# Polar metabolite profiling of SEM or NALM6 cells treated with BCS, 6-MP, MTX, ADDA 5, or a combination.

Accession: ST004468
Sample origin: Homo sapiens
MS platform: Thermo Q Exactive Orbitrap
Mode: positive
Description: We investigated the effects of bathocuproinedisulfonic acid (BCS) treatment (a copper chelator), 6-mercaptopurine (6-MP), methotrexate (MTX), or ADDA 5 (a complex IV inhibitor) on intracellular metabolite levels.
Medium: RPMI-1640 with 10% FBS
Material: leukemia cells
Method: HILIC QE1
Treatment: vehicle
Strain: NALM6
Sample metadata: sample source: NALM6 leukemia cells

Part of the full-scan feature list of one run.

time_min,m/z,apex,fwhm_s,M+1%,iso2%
12.22,162.961,4.4e4,20,-,-
12.22,128.070,3.3e4,54,-,-
12.25,136.062,9.4e5,10,-,-
12.25,124.082,5.5e5,25,-,-
12.25,99.068,3.7e4,26,-,-
12.33,124.051,8.7e4,11,-,-
12.33,124.125,8.1e4,21,-,-
12.38,709.790,5.4e4,23,-,-
12.41,363.055,6.3e5,12,11,-
12.41,408.113,1.9e5,13,27,-
12.41,380.081,1.8e5,13,20,-
12.41,401.011,1.3e5,12,-,-
12.41,710.078,8.2e4,7,-,-
12.41,386.071,4.7e4,20,-,-
12.41,403.118,4.2e4,30,-,-
12.44,184.108,7.7e5,149,9,-
12.44,385.037,3.1e5,13,18,-
12.44,345.045,1.3e5,12,20,-
12.44,563.976,6.2e4,12,-,-
12.44,710.220,5.8e4,16,-,-
12.44,545.979,4.8e4,23,-,-
12.44,358.076,3.7e4,10,-,-
12.47,74.096,9.2e5,13,-,-
12.47,147.076,8.3e5,7,-,-
12.47,130.050,6.6e5,7,-,-
12.47,523.997,5.2e5,12,11,-
12.47,111.091,3.5e5,12,-,-
12.47,124.082,3.5e5,20,-,-
12.47,216.086,3.1e5,7,-,-
12.47,85.039,2.8e5,7,-,-
12.47,231.097,1.9e5,7,-,-
12.47,258.109,1.7e5,10,-,-
12.47,84.044,1.2e5,7,-,-
12.47,104.107,1.0e5,8,-,-
12.47,249.107,9.9e4,8,-,-
12.47,124.050,9.7e4,8,-,-
12.47,260.076,9.5e4,12,-,-
12.47,405.008,4.7e4,12,-,-
12.47,586.992,4.3e4,13,-,-
12.47,407.019,3.8e4,15,-,-
12.47,827.920,3.6e4,31,-,-
12.47,317.050,3.5e4,13,-,-
12.47,149.064,3.2e4,23,-,-
12.49,347.071,1.3e5,13,-,-
12.49,369.053,3.5e4,15,-,-
12.55,125.084,4.7e5,5,-,-
12.55,124.101,5.7e4,7,-,-
12.57,439.043,8.0e4,21,-,-
12.63,144.102,4.8e4,20,-,-
12.63,393.003,3.9e4,13,-,-
12.63,497.096,3.8e4,21,-,-
12.66,371.021,8.8e4,15,-,-
12.66,119.085,8.5e4,13,-,-
12.66,444.031,5.6e4,23,-,-
12.71,366.066,1.2e5,16,-,-
12.71,161.128,8.0e4,16,-,-
12.71,152.056,7.4e4,33,-,-
12.71,126.093,5.6e4,12,-,-
12.71,525.082,3.8e4,13,-,-
12.74,136.062,7.2e5,38,-,-
12.74,100.063,6.6e5,7,-,-
12.74,85.039,2.5e5,8,-,-
12.74,75.055,2.2e5,46,-,-
12.74,72.068,2.0e5,10,-,-
12.74,828.254,3.7e4,35,-,-
12.77,124.093,1.6e5,16,-,-
12.82,99.079,8.3e5,7,-,-
12.82,125.084,5.8e5,31,-,-
12.82,119.085,1.2e5,7,-,-
12.82,124.050,1.1e5,21,-,-
12.99,119.085,9.5e4,10,-,-
13.01,124.090,2.6e5,43,-,-
13.07,85.039,2.1e5,10,-,-
13.07,440.942,4.1e4,8,-,-
13.07,474.085,3.6e4,18,-,-
13.10,99.079,8.0e5,8,5,-
13.10,100.063,5.1e5,7,-,-
13.10,111.091,4.8e5,15,-,-
13.10,83.060,4.8e5,18,-,-
13.10,124.082,4.6e5,28,-,-
13.10,114.066,1.6e5,8,-,-
13.10,124.096,1.0e5,8,-,-
13.10,347.072,9.5e4,12,-,-
13.10,124.077,8.2e4,7,-,-
13.10,714.725,4.9e4,15,-,-
13.10,279.101,3.3e4,18,-,-
13.12,75.055,4.6e5,15,-,-
13.12,120.065,2.1e5,15,-,-
13.12,714.810,5.0e4,11,-,-
13.12,193.143,4.1e4,20,-,-
13.12,302.243,4.0e4,13,-,-
13.12,156.149,3.8e4,48,-,-
13.12,471.269,3.3e4,20,-,-
13.12,100.076,3.3e4,21,-,-
13.12,278.121,3.3e4,15,-,-
13.15,190.034,3.2e4,38,-,-
13.18,615.032,4.8e4,20,-,-
13.20,665.127,9.1e5,8,27,-
13.20,367.134,5.3e5,13,16,-
13.20,687.110,8.1e4,10,-,-
13.20,385.072,3.9e4,13,-,-
13.20,322.096,3.6e4,13,-,-
13.20,441.134,3.3e4,8,-,-
13.23,304.066,9.3e5,13,10,-
13.23,360.032,8.6e5,13,14,7
13.23,98.071,8.5e5,8,-,-
13.23,194.044,4.1e5,11,9,-
13.23,276.071,3.7e5,15,-,-
13.23,366.040,3.1e5,16,14,-
13.23,212.055,2.9e5,13,12,-
13.23,286.055,2.4e5,13,18,-
13.23,258.060,2.0e5,13,-,-
13.23,380.129,7.8e4,10,-,-
13.23,240.050,7.7e4,15,-,-
13.23,382.014,5.1e4,16,-,-
13.23,176.034,5.0e4,13,-,-
13.23,222.039,4.6e4,15,-,-
13.23,401.050,3.7e4,7,-,-
13.23,138.018,3.5e4,13,-,-
13.23,476.196,3.2e4,12,-,-
13.29,124.125,6.6e4,10,-,-
13.31,246.181,2.0e5,28,-,-
13.31,388.022,7.5e4,20,-,-
13.31,148.116,4.0e4,21,-,-
13.37,124.082,2.3e5,16,-,-
13.37,125.093,4.9e4,23,-,-
13.40,100.063,6.8e5,7,-,-
13.40,124.082,3.0e5,15,-,-
13.40,124.050,9.1e4,8,-,-
13.40,136.100,5.3e4,23,-,-
13.40,90.094,4.1e4,18,-,-
13.45,137.103,9.3e5,20,-,-
13.45,710.077,8.1e4,12,-,-
13.48,147.112,5.8e5,21,-,-
13.48,130.086,1.7e5,10,-,-
13.48,118.079,1.7e5,10,-,-
13.48,147.076,1.5e5,33,-,-
13.48,734.982,1.3e5,26,39,-
13.48,88.112,7.5e4,18,-,-
13.48,154.097,7.4e4,28,-,-
13.48,154.123,7.3e4,20,-,-
13.48,196.016,5.6e4,26,-,-
13.48,176.081,4.5e4,31,-,-
13.48,132.102,4.2e4,31,-,-
13.48,186.149,3.3e4,8,-,-
13.48,121.028,3.2e4,36,-,-
13.51,119.085,1.4e5,23,-,-
13.51,709.934,6.6e4,13,-,-
13.51,230.113,6.4e4,39,-,-
13.51,208.045,4.9e4,15,-,-
13.51,110.071,4.5e4,26,-,-
13.51,125.107,4.3e4,13,-,-
13.51,97.991,3.9e4,16,-,-
13.51,230.027,3.8e4,30,-,-
13.51,457.304,3.8e4,12,-,-
13.51,260.185,3.6e4,30,-,-
13.51,474.085,3.6e4,16,-,-
13.51,199.091,3.5e4,25,-,-
13.62,125.084,4.6e5,8,-,-
13.62,139.086,5.9e4,90,-,-
13.64,558.987,5.4e4,15,-,-
13.64,330.336,4.5e4,25,-,-
13.64,349.040,4.3e4,21,-,-
13.64,371.021,4.1e4,23,-,-
13.64,828.253,4.0e4,21,-,-
13.64,192.138,3.4e4,31,-,-
13.70,79.021,1.4e5,67,-,-
13.70,96.044,5.3e4,54,-,-
13.70,166.013,4.6e4,39,-,-
13.73,124.083,3.9e5,13,-,-
13.73,124.082,3.0e5,33,-,-
13.73,85.039,2.8e5,8,-,-
13.73,124.124,1.1e5,10,-,-
13.73,85.076,9.5e4,18,-,-
13.73,123.080,5.8e4,13,-,-
13.73,99.055,5.5e4,54,-,-
13.73,100.082,3.9e4,13,-,-
13.73,97.039,3.5e4,31,-,-
13.73,399.346,3.5e4,26,-,-
13.73,100.039,3.4e4,11,-,-
13.73,226.159,3.2e4,44,-,-
13.75,175.109,1.5e5,26,-,-
13.75,76.039,1.4e5,10,-,-
13.78,139.123,8.0e5,46,-,-
13.78,203.102,5.5e5,41,7,-
13.78,188.175,4.4e5,26,-,-
13.78,118.079,1.4e5,7,-,-
13.78,175.180,1.2e5,25,-,-
13.78,270.148,1.1e5,39,-,-
13.78,366.066,9.7e4,16,-,-
13.78,185.118,9.4e4,13,-,-
13.78,621.151,8.6e4,16,-,-
13.78,603.140,7.9e4,16,-,-
13.78,266.113,7.8e4,34,-,-
13.78,722.508,7.8e4,10,-,-
13.78,367.093,7.7e4,28,-,-
13.78,557.993,7.3e4,25,-,-
13.78,525.280,7.2e4,23,-,-
13.78,378.169,7.2e4,11,-,-
13.78,172.024,6.8e4,103,-,-
13.78,181.090,6.3e4,25,-,-
13.78,170.045,4.9e4,33,-,-
13.78,259.088,4.5e4,31,-,-
13.78,143.045,4.5e4,56,-,-
13.78,193.158,4.5e4,20,-,-
13.78,211.169,4.4e4,25,-,-
13.78,277.199,4.1e4,30,-,-
13.78,378.968,4.0e4,31,-,-
13.78,157.060,3.8e4,25,-,-
13.78,251.123,3.8e4,16,-,-
13.78,202.143,3.7e4,39,-,-
13.78,207.040,3.6e4,15,-,-
13.78,237.169,3.5e4,51,-,-
13.78,452.103,3.4e4,11,-,-
13.78,185.184,3.2e4,26,-,-
13.81,158.092,5.9e5,23,-,-
13.81,116.070,3.4e5,23,-,-
13.81,130.097,2.0e5,21,-,-
13.81,165.066,1.1e5,18,-,-
13.81,329.061,6.0e4,26,-,-
13.81,286.139,5.6e4,51,-,-
13.81,286.097,5.0e4,13,-,-
13.81,280.100,4.8e4,39,-,-
13.81,442.036,4.7e4,31,-,-
13.81,179.045,4.7e4,133,-,-
13.81,409.072,4.7e4,16,-,-
13.81,172.097,4.0e4,16,-,-
13.81,186.039,3.7e4,61,-,-
13.81,178.061,3.6e4,26,-,-
13.81,158.986,3.5e4,28,-,-
13.83,176.139,2.2e5,15,-,-
13.83,119.085,2.1e5,18,-,-
13.83,72.081,1.4e5,8,-,-
13.83,175.107,1.2e5,18,-,-
13.83,116.107,8.6e4,16,-,-
13.83,185.135,7.0e4,11,-,-
13.83,104.107,6.6e4,49,-,-
13.83,175.056,6.0e4,25,-,-
13.83,72.044,4.0e4,33,-,-
13.83,172.060,3.6e4,41,-,-
13.83,152.107,3.5e4,31,-,-
13.83,118.050,3.2e4,23,-,-
13.86,75.055,9.0e5,15,-,-
13.86,113.107,6.3e5,30,-,-
13.86,158.165,4.4e5,11,-,-
13.86,197.100,4.2e5,21,-,-
13.86,175.112,3.1e5,16,-,-
13.86,120.065,3.0e5,16,-,-
13.86,115.123,1.4e5,16,-,-
13.86,205.060,4.9e4,66,-,-
13.86,180.029,4.1e4,34,-,-
13.86,164.034,3.4e4,61,-,-
13.86,242.066,3.3e4,51,-,-
13.89,179.093,7.8e4,21,-,-
13.92,100.063,7.1e5,18,-,-
13.92,72.068,2.1e5,18,-,-
13.92,114.066,2.1e5,21,-,-
13.94,176.116,6.1e5,21,-,-
13.94,184.124,5.9e5,23,-,-
13.94,184.130,2.4e5,21,-,-
13.94,219.082,1.6e5,21,-,-
13.94,207.109,1.2e5,21,-,-
13.94,70.065,1.2e5,21,-,-
13.94,157.108,8.5e4,21,-,-
13.94,428.036,8.3e4,16,-,-
13.94,253.096,6.9e4,28,-,-
13.94,189.179,6.3e4,30,-,-
13.94,187.131,6.1e4,34,-,-
13.94,271.095,5.9e4,28,-,-
13.94,219.108,5.7e4,18,-,-
13.94,192.076,5.2e4,170,-,-
13.94,129.138,5.0e4,30,-,-
13.94,113.034,4.8e4,34,-,-
13.94,124.096,4.7e4,39,-,-
13.94,149.059,4.4e4,13,-,-
13.94,159.095,4.2e4,18,-,-
13.94,364.023,3.7e4,15,-,-
13.94,167.034,3.5e4,25,-,-
13.97,72.081,1.8e5,12,-,-
13.97,175.130,1.0e5,28,-,-
13.97,89.071,9.9e4,21,-,-
13.97,100.076,4.4e4,23,-,-
14.00,124.091,3.0e5,21,-,-
14.00,175.127,1.9e5,13,-,-
14.03,111.091,5.5e5,30,-,-
14.03,138.105,1.5e5,21,-,-
14.03,76.039,1.3e5,20,-,-
14.03,167.103,1.3e5,23,-,-
14.03,111.066,7.1e4,79,-,-
14.03,122.084,7.0e4,20,-,-
14.03,126.066,5.8e4,67,-,-
14.03,136.075,4.8e4,103,-,-
14.03,100.082,4.7e4,23,-,-
14.03,229.091,4.6e4,20,-,-
14.03,518.088,4.4e4,15,-,-
14.03,121.076,4.3e4,48,-,-
14.03,152.082,4.0e4,48,-,-
14.03,163.075,3.9e4,8,-,-
14.03,177.119,3.8e4,13,-,-
14.03,168.011,3.7e4,12,-,-
14.03,172.169,3.3e4,25,-,-
14.03,196.133,3.3e4,13,-,-
14.05,83.060,5.6e5,13,-,-
14.05,102.128,2.5e5,12,-,-
14.05,182.165,1.5e5,12,-,-
14.05,161.071,5.6e4,84,-,-
14.05,112.087,5.2e4,33,-,-
14.05,175.131,3.8e4,20,-,-
14.14,124.093,1.2e5,34,-,-
14.14,85.076,6.4e4,16,-,-
14.16,125.084,3.4e5,5,-,-
14.19,227.066,3.4e4,15,-,-
14.27,193.133,3.9e4,15,-,-
14.30,175.112,9.4e4,18,-,-
14.30,709.933,8.7e4,10,-,-
14.30,198.112,4.8e4,16,-,-
14.30,154.086,4.5e4,28,-,-
14.30,185.076,3.5e4,10,-,-
14.30,166.013,3.2e4,15,-,-
14.33,305.141,5.6e4,120,-,-
14.33,132.065,4.6e4,105,-,-
14.35,75.055,8.9e5,18,-,-
14.35,88.076,4.5e5,18,-,-
14.35,173.092,7.2e4,36,-,-
14.35,237.169,5.5e4,11,-,-
14.35,117.138,4.6e4,10,-,-
14.35,100.039,4.6e4,11,-,-
14.35,206.066,4.4e4,61,-,-
14.35,189.087,4.4e4,25,-,-
14.38,100.112,1.6e5,30,-,-
14.38,174.998,4.5e4,36,-,-
14.38,245.194,4.5e4,20,-,-
14.38,204.086,3.7e4,57,-,-
14.41,156.076,5.6e5,36,9,-
14.41,338.156,1.0e5,54,-,-
14.41,244.129,6.4e4,28,-,-
14.41,221.055,5.3e4,90,-,-
14.41,157.061,5.0e4,25,-,-
14.41,169.060,4.8e4,79,-,-
14.41,180.109,4.8e4,49,-,-
14.41,307.267,4.8e4,100,-,-
14.41,351.937,4.6e4,47,-,-
14.41,234.917,4.5e4,34,-,-
14.41,189.179,4.5e4,30,-,-
14.41,135.055,4.4e4,115,-,-
14.41,112.087,4.4e4,25,-,-
14.41,213.123,4.2e4,11,-,-
14.41,118.082,4.2e4,10,-,-
14.41,270.242,4.0e4,16,-,-
14.41,172.116,3.9e4,21,-,-
14.41,216.195,3.7e4,15,-,-
14.41,219.174,3.5e4,48,-,-
14.41,182.009,3.2e4,20,-,-
14.44,104.107,5.7e4,26,-,-
14.44,127.061,5.0e4,21,-,-
14.44,255.100,3.5e4,16,-,-
14.46,102.128,1.9e5,30,-,-
14.46,72.081,1.6e5,23,-,-
14.46,152.056,1.3e5,18,-,-
14.46,102.091,9.0e4,71,-,-
14.46,566.016,6.3e4,16,-,-
14.46,146.044,5.8e4,175,-,-
14.46,462.361,5.7e4,28,-,-
14.46,163.079,5.3e4,51,-,-
14.46,118.090,4.9e4,20,-,-
14.46,363.010,3.9e4,46,-,-
14.46,118.122,3.8e4,31,-,-
14.46,248.076,3.7e4,36,-,-
14.46,364.023,3.5e4,10,-,-
14.49,159.076,2.0e5,30,-,-
14.49,135.101,1.9e5,16,-,-
14.49,143.081,1.2e5,36,-,-
14.49,355.154,1.1e5,28,-,-
14.49,439.224,5.9e4,111,-,-
14.49,132.102,5.8e4,34,-,-
14.49,485.219,4.8e4,72,-,-
14.49,330.336,3.9e4,23,-,-
14.52,123.091,4.5e4,72,-,-
14.52,186.039,3.9e4,15,-,-
14.52,295.211,3.3e4,23,-,-
14.55,386.162,1.4e5,103,-,-
14.55,198.017,4.6e4,87,-,-
14.55,169.133,4.2e4,92,-,-
14.55,215.223,3.6e4,28,-,-
14.57,190.034,3.6e4,39,-,-
14.57,205.060,3.4e4,7,-,-
14.60,461.358,1.4e5,100,-,-
14.60,452.246,5.8e4,34,-,-
14.60,152.082,3.7e4,28,-,-
14.63,180.086,6.4e5,36,8,-
14.63,435.219,2.5e5,102,29,-
14.63,119.085,2.2e5,56,-,-
14.63,438.220,1.9e5,36,-,-
14.63,84.044,1.3e5,30,-,-
14.63,104.070,1.3e5,36,-,-
14.63,270.148,1.2e5,34,-,-
14.63,117.113,7.3e4,98,-,-
14.63,229.129,5.0e4,38,-,-
14.63,164.930,4.9e4,52,-,-
14.63,142.948,4.9e4,43,-,-
